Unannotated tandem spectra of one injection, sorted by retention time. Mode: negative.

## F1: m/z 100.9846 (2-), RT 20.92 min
- ++++ 70-100%: 56.9947
- +++ 30-70%: 60.9920
- + 0-10%: 54.1300, 62.6387, 65.1709, 67.8557, 70.6857, 70.6997, 70.7092, 70.7473, 73.7524, 76.8933, 76.8987, 76.9638, 77.0323, 86.3697, 88.1096, 88.2129, 107.8832

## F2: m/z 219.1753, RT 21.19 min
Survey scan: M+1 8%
- ++++ 70-100%: 219.1756
- + 0-10%: 74.1090, 77.0069, 77.0612, 77.1125, 77.9464, 97.0395, 107.8771, 107.8851, 183.7836

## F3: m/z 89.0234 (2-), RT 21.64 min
- ++++ 70-100%: 89.0235
- + 0-10%: 54.1272, 59.0127, 70.6433, 70.8137, 71.0125, 73.8579, 87.0073, 101.1729

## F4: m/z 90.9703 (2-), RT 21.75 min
- ++++ 70-100%: 74.9898
- +++ 30-70%: 93.0004
- ++ 10-30%: 59.9662, 90.9704
- + 0-10%: 75.9613

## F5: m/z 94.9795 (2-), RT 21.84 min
- ++++ 70-100%: 76.9690
- +++ 30-70%: 94.9797

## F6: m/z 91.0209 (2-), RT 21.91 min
- ++++ 70-100%: 74.9898
- +++ 30-70%: 93.0004
- ++ 10-30%: 59.9661, 91.0211
- + 0-10%: 59.0125, 75.9612

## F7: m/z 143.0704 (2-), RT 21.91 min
- ++++ 70-100%: 143.0706
- + 0-10%: 58.0772, 58.9351, 64.4151, 70.6963, 71.2336, 73.7935, 77.1231, 77.9437, 84.4991, 96.2296, 97.0643, 107.8776, 121.7849, 125.0594, 126.4495, 126.4607, 133.3203, 133.3307, 152.3712, 155.5078

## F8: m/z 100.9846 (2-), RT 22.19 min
- ++++ 70-100%: 56.9947
- +++ 30-70%: 60.9920
- + 0-10%: 50.3548, 62.1884, 63.3567, 65.2600, 70.6515, 70.8200, 70.9810, 71.0017, 73.9378, 73.9427, 77.9434, 86.3645

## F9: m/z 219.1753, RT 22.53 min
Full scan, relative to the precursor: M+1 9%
- ++++ 70-100%: 219.1755

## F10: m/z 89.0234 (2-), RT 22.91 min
- ++++ 70-100%: 89.0234
- + 0-10%: 58.9345, 70.8067, 70.8113, 71.0128, 73.8050, 73.8525, 77.0944, 77.0991, 77.9378, 84.2642, 87.0078, 92.4317, 101.3589

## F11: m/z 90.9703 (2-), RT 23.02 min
- ++++ 70-100%: 74.9898, 93.0004
- ++ 10-30%: 59.9662, 90.9704
- + 0-10%: 75.9613

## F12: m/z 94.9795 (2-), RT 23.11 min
- ++++ 70-100%: 76.9690
- +++ 30-70%: 94.9797

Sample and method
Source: Homo sapiens
Mass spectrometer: Thermo Q Exactive HF hybrid Orbitrap
Time: infancy
Material: feces
Clinical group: peanut allergic
Run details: allergic infant: Allergic infant; chromatography: HILIC; SeQuant ZIC-pHILIC (150 x 2.1 mm,5um)
Study: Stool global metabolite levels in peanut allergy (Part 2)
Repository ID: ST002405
